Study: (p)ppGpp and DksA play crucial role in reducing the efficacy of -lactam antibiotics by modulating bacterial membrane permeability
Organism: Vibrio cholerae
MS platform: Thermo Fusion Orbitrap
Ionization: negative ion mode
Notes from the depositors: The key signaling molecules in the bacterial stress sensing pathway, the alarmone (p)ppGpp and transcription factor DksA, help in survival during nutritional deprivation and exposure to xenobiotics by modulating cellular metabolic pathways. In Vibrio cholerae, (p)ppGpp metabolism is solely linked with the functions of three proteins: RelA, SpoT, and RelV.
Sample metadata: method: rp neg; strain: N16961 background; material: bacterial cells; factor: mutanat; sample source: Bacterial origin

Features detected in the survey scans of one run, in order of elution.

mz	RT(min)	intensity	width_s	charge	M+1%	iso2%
922.140	4.03	6.2e3	9	-	-	-
223.963	4.03	5.5e3	39	-	-	-
122.894	4.03	4.1e3	89	-	-	-
197.808	4.06	3.0e4	14	-	-	-
205.840	4.06	2.9e4	19	-	-	-
217.866	4.06	2.6e4	99	-	-	-
195.811	4.06	2.5e4	14	-	-	-
252.916	4.06	2.4e4	115	-	-	-
332.147	4.06	1.6e4	12	-	-	-
199.805	4.06	1.6e4	12	-	-	-
134.866	4.06	1.4e4	176	-	-	-
243.899	4.06	1.4e4	25	-	-	-
125.873	4.06	1.2e4	57	-	-	-
194.924	4.06	1.2e4	58	-	-	-
420.841	4.06	6.7e3	19	-	-	-
161.850	4.06	6.1e3	16	-	-	-
275.919	4.06	6.0e3	53	-	-	-
226.909	4.06	5.8e3	25	-	-	-
258.819	4.06	5.2e3	23	-	-	-
245.895	4.06	5.1e3	21	-	-	-
229.937	4.06	4.9e3	28	-	-	-
242.888	4.06	4.9e3	62	-	-	-
208.936	4.06	4.7e3	19	-	-	-
137.899	4.06	3.9e3	16	-	-	-
186.898	4.06	3.6e3	7	-	-	-
271.835	4.06	3.1e3	12	-	-	-
225.897	4.09	3.6e4	99	-	-	-
221.843	4.09	3.3e4	115	-	-	-
146.923	4.09	1.9e4	214	-	-	-
325.862	4.09	1.5e4	209	-	-	-
307.856	4.09	7.7e3	90	-	-	-
500.096	4.09	7.2e3	7	-	-	-
159.879	4.09	6.9e3	64	-	-	-
365.884	4.09	6.6e3	35	-	-	-
223.840	4.09	6.0e3	46	-	-	-
449.575	4.09	6.0e3	12	-	-	-
114.990	4.09	5.9e3	27	-	-	-
256.822	4.09	5.5e3	42	-	-	-
253.827	4.09	5.1e3	48	-	-	-
189.871	4.09	5.1e3	39	-	-	-
462.879	4.09	4.6e3	18	-	-	-
167.837	4.09	4.5e3	14	-	-	-
306.077	4.09	4.1e3	11	-	-	-
370.886	4.09	4.0e3	18	-	-	-
136.892	4.09	3.4e3	23	-	-	-
267.848	4.12	3.2e4	97	-	-	-
735.306	4.12	1.8e4	5	-	-	-
662.216	4.12	1.5e4	9	-	-	-
502.632	4.12	1.4e4	7	-	-	-
90.995	4.12	1.2e4	44	-	-	-
129.936	4.12	9.1e3	110	-	-	-
127.870	4.12	9.0e3	21	-	-	-
187.874	4.12	8.6e3	21	-	-	-
236.927	4.12	7.8e3	60	-	-	-
189.931	4.12	7.2e3	149	-	-	-
392.868	4.12	4.9e3	21	-	-	-
350.928	4.12	4.1e3	14	-	-	-
307.896	4.12	4.0e3	27	-	-	-
85.029	4.12	3.9e3	34	-	-	-
208.932	4.12	3.8e3	32	-	-	-
237.908	4.12	3.0e3	14	-	-	-
262.912	4.12	2.7e3	16	-	-	-
285.909	4.15	3.8e4	126	-	-	-
374.087	4.15	3.6e4	9	-	-	-
207.837	4.15	3.0e4	19	-	-	-
90.993	4.15	1.7e4	14	-	-	-
288.157	4.15	1.3e4	11	-	-	-
179.936	4.15	1.2e4	66	-	-	-
277.877	4.15	7.2e3	51	-	-	-
241.899	4.15	6.6e3	25	-	-	-
469.913	4.15	5.0e3	14	-	-	-
320.904	4.15	4.4e3	16	-	-	-
263.956	4.15	3.8e3	9	-	-	-
212.885	4.15	3.7e3	14	-	-	-
257.955	4.15	3.7e3	48	-	-	-
266.851	4.15	3.6e3	18	-	-	-
219.863	4.15	3.4e3	16	-	-	-
492.806	4.15	2.9e3	14	-	-	-
343.867	4.15	2.8e3	14	-	-	-
99.009	4.18	2.6e4	16	-	-	-
171.030	4.18	1.9e4	12	-	-	-
147.012	4.18	1.4e4	9	-	-	-
136.863	4.18	1.1e4	27	-	-	-
209.834	4.18	1.1e4	23	-	-	-
256.893	4.18	8.0e3	23	-	-	-
269.845	4.18	6.0e3	94	-	-	-
424.818	4.18	5.3e3	12	-	-	-
232.935	4.18	4.5e3	71	-	-	-
173.045	4.18	4.3e3	73	-	-	-
244.986	4.18	4.3e3	64	-	-	-
460.856	4.18	4.2e3	14	-	-	-
304.914	4.18	3.8e3	7	-	-	-
368.890	4.18	3.2e3	12	-	-	-
83.050	4.21	3.3e4	11	-	-	-
560.145	4.21	2.7e4	7	-	-	-
233.931	4.21	2.3e4	112	-	-	-
99.045	4.21	1.1e4	23	-	-	-
237.930	4.21	6.6e3	18	-	-	-
164.947	4.21	6.0e3	83	-	-	-
100.004	4.21	5.7e3	312	-	-	-
292.909	4.21	5.1e3	51	-	-	-
161.876	4.21	4.5e3	21	-	-	-
196.944	4.21	4.4e3	117	-	-	-
384.862	4.21	3.8e3	11	-	-	-
507.876	4.21	3.4e3	9	-	-	-
599.647	4.24	2.4e4	7	-	-	-
371.901	4.24	2.1e4	211	-	-	-
615.112	4.24	1.7e4	7	2	72	-
185.866	4.24	8.3e3	48	-	-	-
320.864	4.24	5.6e3	18	-	-	-
240.903	4.24	5.4e3	21	-	-	-
324.881	4.24	4.9e3	23	-	-	-
173.118	4.24	4.4e3	21	-	-	-
316.875	4.24	4.3e3	21	-	-	-
248.887	4.24	4.2e3	21	-	-	-
232.859	4.24	4.1e3	21	-	-	-
374.907	4.24	4.0e3	14	-	-	-
324.943	4.24	3.9e3	23	-	-	-
199.098	4.24	3.7e3	23	-	-	-
387.876	4.24	3.5e3	21	-	-	-
354.106	4.27	2.4e4	14	-	-	-
257.914	4.27	2.0e4	133	-	-	-
442.053	4.27	1.9e4	19	2	35	-
400.111	4.27	1.0e4	14	-	-	-
349.027	4.27	8.0e3	11	-	-	-
468.508	4.27	7.0e3	34	-	-	-
514.893	4.27	5.7e3	18	-	-	-
123.946	4.27	5.5e3	90	-	-	-
373.173	4.27	4.7e3	21	-	-	-
153.900	4.27	4.6e3	25	-	-	-
422.093	4.27	4.5e3	19	-	-	-
128.878	4.27	3.6e3	19	-	-	-
368.046	4.30	3.9e4	5	-	-	-
192.053	4.30	1.6e4	7	-	-	-
317.831	4.30	1.4e4	28	-	-	-
343.199	4.30	1.2e4	9	-	-	-
417.101	4.30	6.3e3	14	-	-	-
124.040	4.30	5.0e3	34	-	-	-
191.930	4.30	4.5e3	21	-	-	-
323.900	4.30	4.3e3	73	-	-	-
214.880	4.33	3.8e4	64	-	-	-
628.637	4.33	2.6e4	7	-	-	-
315.833	4.33	2.3e4	12	-	-	-
190.018	4.33	1.7e4	11	-	-	-
828.325	4.33	1.2e4	5	-	-	-
112.040	4.33	6.7e3	19	-	-	-
261.813	4.33	4.6e3	19	-	-	-
280.938	4.33	4.6e3	37	-	-	-
419.016	4.39	3.3e4	7	-	-	-
316.152	4.39	2.6e4	9	-	-	-
312.067	4.39	1.3e4	11	-	-	-
91.235	4.39	5.1e3	46	-	-	-
174.828	4.39	3.9e3	30	-	-	-
607.670	4.42	3.0e4	5	2	41	-
139.003	4.42	3.3e3	32	-	-	-
584.174	4.45	2.9e4	14	2	51	-
610.630	4.45	1.1e4	19	2	63	-
208.936	4.45	5.3e3	18	-	-	-
346.162	4.48	1.6e4	11	-	-	-
90.993	4.48	1.6e4	25	-	-	-
233.020	4.48	1.2e4	7	-	-	-
257.078	4.48	1.2e4	11	-	-	-
68.996	4.48	4.6e3	108	-	-	-
90.774	4.48	4.3e3	14	-	-	-
164.957	4.51	1.1e4	158	-	-	-
136.863	4.51	1.1e4	25	-	-	-
232.932	4.51	1.0e4	97	-	-	-
449.588	4.51	7.1e3	11	-	-	-
221.903	4.51	6.8e3	55	-	-	-
327.859	4.51	6.5e3	55	-	-	-
388.891	4.51	5.9e3	165	-	-	-
91.235	4.51	5.8e3	51	-	-	-
216.880	4.51	4.4e3	66	-	-	-
320.865	4.51	3.7e3	16	-	-	-
100.933	4.54	2.3e4	83	-	-	-
760.255	4.54	2.3e4	7	-	-	-
420.841	4.54	5.7e3	149	-	-	-
370.886	4.54	5.1e3	11	-	-	-
111.009	4.54	4.1e3	58	-	-	-
186.898	4.54	3.4e3	18	-	-	-
158.046	4.54	3.3e3	23	-	-	-
88.988	4.54	3.1e3	12	-	-	-
131.035	4.57	3.9e4	9	-	-	-
286.177	4.57	3.3e4	5	-	-	-
409.006	4.57	1.9e4	12	2	32	-
112.999	4.57	1.7e4	352	-	-	-
732.260	4.57	1.4e4	7	-	-	-
470.563	4.57	1.3e4	7	-	-	-
819.020	4.57	5.5e3	25	-	-	-
163.847	4.57	4.0e3	21	-	-	-
456.861	4.57	3.9e3	16	-	-	-
217.850	4.57	3.7e3	14	-	-	-
91.014	4.60	2.3e4	25	-	-	-
90.993	4.60	1.9e4	55	-	-	-
335.891	4.60	1.7e4	220	-	-	-
320.904	4.60	5.3e3	42	-	-	-
224.909	4.60	5.1e3	83	-	-	-
192.959	4.60	4.6e3	43	-	-	-
199.887	4.60	3.9e3	21	-	-	-
146.944	4.60	3.1e3	21	-	-	-
102.933	4.60	3.1e3	12	-	-	-
179.035	4.62	2.5e4	12	-	-	-
421.884	4.62	6.0e3	30	-	-	-
258.819	4.62	5.7e3	14	-	-	-
226.909	4.62	5.5e3	126	-	-	-
188.861	4.62	4.3e3	42	-	-	-
222.950	4.62	4.2e3	25	-	-	-
459.647	4.62	4.0e3	21	-	-	-
233.861	4.62	2.8e3	18	-	-	-
267.010	4.62	2.5e3	16	-	-	-
192.929	4.65	2.5e4	268	-	-	-
288.157	4.65	1.1e4	12	-	-	-
114.990	4.65	6.4e3	16	-	-	-
208.936	4.65	6.0e3	7	-	-	-
315.168	4.65	6.0e3	7	-	-	-
119.907	4.65	5.1e3	112	-	-	-
245.895	4.65	4.7e3	35	-	-	-
444.467	4.65	4.6e3	18	-	-	-
282.841	4.65	3.9e3	12	-	-	-
177.040	4.65	3.8e3	41	-	-	-
545.150	4.68	2.8e4	7	-	-	-
228.960	4.68	2.3e4	149	-	-	-
244.130	4.68	1.5e4	5	-	-	-
602.672	4.68	9.8e3	9	-	-	-
391.897	4.68	5.3e3	21	-	-	-
237.908	4.68	4.3e3	48	-	-	-
201.113	4.68	3.9e3	9	-	-	-
101.934	4.68	3.9e3	21	-	-	-
172.958	4.68	3.9e3	37	-	-	-
530.866	4.68	3.8e3	21	-	-	-
127.001	4.68	3.8e3	14	-	-	-
510.881	4.68	2.9e3	9	-	-	-
663.227	4.71	1.5e4	9	-	-	-
199.899	4.71	5.3e3	48	-	-	-
511.853	4.71	4.6e3	21	-	-	-
433.837	4.71	4.4e3	28	-	-	-
162.940	4.71	4.2e3	27	-	-	-
403.879	4.71	4.0e3	7	-	-	-
112.004	4.71	3.6e3	12	-	-	-
155.035	4.71	3.3e3	34	-	-	-
269.838	4.71	3.1e3	35	-	-	-
220.845	4.71	3.0e3	14	-	-	-
113.000	4.71	2.9e3	14	-	-	-
207.919	4.74	2.0e4	262	-	-	-
150.983	4.74	1.5e4	126	-	-	-
330.167	4.74	1.2e4	7	-	-	-
88.004	4.74	1.2e4	377	-	-	-
324.943	4.74	4.7e3	16	-	-	-
400.910	4.74	3.7e3	12	-	-	-
140.035	4.74	3.2e3	28	-	-	-
162.893	4.74	3.0e3	12	-	-	-
129.056	4.77	2.7e4	101	-	-	-
633.217	4.77	2.1e4	7	-	-	-
307.891	4.77	1.3e4	137	-	-	-
365.889	4.77	4.6e3	19	-	-	-
492.806	4.77	2.7e3	14	-	-	-
535.085	4.80	3.3e4	9	2	33	-
561.540	4.80	1.5e4	16	-	-	-
443.866	4.80	9.2e3	200	-	-	-
309.146	4.80	7.9e3	11	-	-	-
144.943	4.80	5.7e3	124	-	-	-
118.992	4.80	4.4e3	57	-	-	-
262.912	4.80	4.1e3	11	-	-	-
219.863	4.80	4.1e3	41	-	-	-
325.906	4.80	3.9e3	11	-	-	-
240.903	4.80	3.9e3	18	-	-	-
191.932	4.80	3.8e3	11	-	-	-
418.916	4.80	3.2e3	7	-	-	-
438.874	4.80	2.9e3	16	-	-	-
314.172	4.80	2.7e3	9	-	-	-
88.012	4.83	4.5e3	42	-	-	-
361.872	4.83	4.1e3	37	-	-	-
479.869	4.83	4.0e3	23	-	-	-
146.046	4.83	4.0e3	39	-	-	-
342.948	4.83	3.5e3	34	-	-	-
475.837	4.83	3.2e3	19	-	-	-
134.865	4.86	2.0e4	195	-	-	-
158.847	4.86	5.8e3	106	-	-	-
416.847	4.86	4.7e3	106	-	-	-
135.031	4.86	4.6e3	11	-	-	-
203.056	4.86	3.5e3	19	-	-	-
263.056	4.89	1.2e4	7	-	-	-
276.055	4.89	1.2e4	7	-	-	-
163.897	4.89	8.2e3	57	-	-	-
562.042	4.89	6.0e3	12	-	-	-
392.868	4.89	5.5e3	106	-	-	-
142.975	4.89	5.4e3	62	-	-	-
169.834	4.89	4.9e3	9	-	-	-
222.950	4.89	4.6e3	9	-	-	-
145.942	4.89	4.6e3	55	-	-	-
161.850	4.89	4.0e3	67	-	-	-
168.949	4.89	3.7e3	71	-	-	-
320.865	4.89	3.4e3	7	-	-	-
303.896	4.89	2.7e3	14	-	-	-
187.942	4.92	1.7e4	284	-	-	-
324.881	4.92	4.8e3	147	-	-	-
137.899	4.92	4.2e3	35	-	-	-
385.880	4.92	3.8e3	14	-	-	-
296.890	4.92	3.0e3	16	-	-	-
164.836	4.95	2.9e4	85	-	-	-
170.833	4.95	2.5e4	261	-	-	-
259.816	4.95	2.2e4	66	-	-	-
163.038	4.95	1.9e4	7	-	-	-
195.811	4.95	1.9e4	11	-	-	-
168.836	4.95	1.5e4	275	-	-	-
191.855	4.95	1.4e4	41	-	-	-
141.868	4.95	9.4e3	67	-	-	-
197.852	4.95	8.1e3	42	-	-	-
195.855	4.95	6.2e3	117	-	-	-
172.832	4.95	5.5e3	236	-	-	-
258.819	4.95	4.8e3	12	-	-	-
302.991	4.95	4.3e3	69	-	-	-
161.876	4.95	3.9e3	32	-	-	-
379.931	4.95	3.6e3	14	-	-	-
82.972	4.98	3.5e4	55	-	-	-
245.114	4.98	1.5e4	11	-	-	-
167.837	4.98	5.7e3	32	-	-	-
193.035	4.98	5.6e3	65	-	-	-
201.077	4.98	3.7e3	23	-	-	-
224.999	4.98	3.4e3	18	-	-	-
199.098	4.98	3.0e3	23	-	-	-
187.061	5.01	1.3e4	11	-	-	-
231.045	5.01	8.7e3	7	-	-	-
73.029	5.01	4.2e3	37	-	-	-
217.850	5.01	3.2e3	11	-	-	-
316.152	5.04	2.2e4	5	-	-	-
330.167	5.04	1.9e4	11	-	-	-
298.177	5.04	9.2e3	7	-	-	-
255.051	5.04	9.1e3	11	-	-	-
460.856	5.04	5.5e3	34	-	-	-
211.915	5.04	4.3e3	16	-	-	-
356.831	5.04	3.2e3	23	-	-	-
472.103	5.07	2.6e4	7	-	-	-
114.990	5.07	6.7e3	62	-	-	-
297.901	5.07	3.5e3	16	-	-	-
82.972	5.10	3.8e4	14	-	-	-
454.032	5.10	2.3e4	7	-	-	-
163.929	5.10	5.9e3	184	-	-	-
204.925	5.10	3.5e3	28	-	-	-
169.051	5.10	3.4e3	32	-	-	-
469.018	5.13	1.4e4	5	-	-	-
300.064	5.13	5.6e3	66	-	-	-
330.899	5.13	4.0e3	53	-	-	-
149.003	5.13	3.8e3	14	-	-	-
323.089	5.16	1.1e4	7	-	-	-
579.745	5.16	1.1e4	7	-	-	-
191.020	5.16	5.6e3	21	-	-	-
213.915	5.16	3.4e3	12	-	-	-
208.933	5.16	3.0e3	16	-	-	-
234.005	5.19	2.4e4	7	-	-	-
91.014	5.19	1.9e4	16	-	-	-
270.971	5.19	5.1e3	75	-	-	-
259.023	5.19	4.4e3	69	-	-	-
125.024	5.19	3.8e3	18	-	-	-
325.901	5.21	4.6e3	73	-	-	-
116.035	5.24	2.7e4	9	-	-	-
258.916	5.24	2.3e4	355	-	-	-
198.936	5.24	5.4e3	106	-	-	-
199.098	5.24	4.2e3	52	-	-	-
191.930	5.24	3.5e3	23	-	-	-
750.211	5.27	3.1e4	5	1	35	-
300.193	5.27	2.6e4	5	-	-	-
783.317	5.27	2.2e4	5	-	-	-
772.193	5.27	1.2e4	5	-	-	-
431.215	5.27	1.1e4	5	-	-	-
173.549	5.27	6.4e3	9	-	-	-
115.015	5.27	5.8e3	188	-	-	-
153.900	5.27	4.5e3	39	-	-	-
229.937	5.27	4.5e3	121	-	-	-
163.847	5.27	4.1e3	41	-	-	-
150.999	5.27	4.0e3	53	-	-	-
169.087	5.27	3.8e3	41	-	-	-
88.012	5.27	3.8e3	20	-	-	-
151.040	5.27	3.4e3	14	-	-	-
113.000	5.27	3.1e3	25	-	-	-
145.942	5.30	4.7e3	14	-	-	-
365.849	5.30	4.6e3	16	-	-	-
167.837	5.30	4.4e3	9	-	-	-
184.950	5.30	2.8e3	9	-	-	-
375.878	5.33	1.4e4	184	-	-	-
177.957	5.33	1.3e4	222	-	-	-
403.556	5.33	9.8e3	20	-	-	-
136.863	5.33	9.1e3	30	-	-	-
208.936	5.33	8.2e3	23	-	-	-
196.011	5.33	5.3e3	30	-	-	-
589.158	5.33	5.1e3	12	-	-	-
191.014	5.33	4.9e3	50	-	-	-
159.986	5.33	4.6e3	25	-	-	-
607.157	5.33	4.6e3	27	-	-	-
320.904	5.33	4.0e3	28	-	-	-
306.924	5.33	3.5e3	18	-	-	-
385.880	5.33	3.5e3	12	-	-	-
344.911	5.33	3.1e3	12	-	-	-
279.867	5.33	2.9e3	16	-	-	-
148.919	5.36	7.1e3	138	-	-	-
192.993	5.36	7.1e3	232	-	-	-
147.970	5.36	4.8e3	147	-	-	-
430.012	5.36	4.7e3	11	-	-	-
223.963	5.36	4.5e3	85	-	-	-
243.947	5.36	4.3e3	18	-	-	-
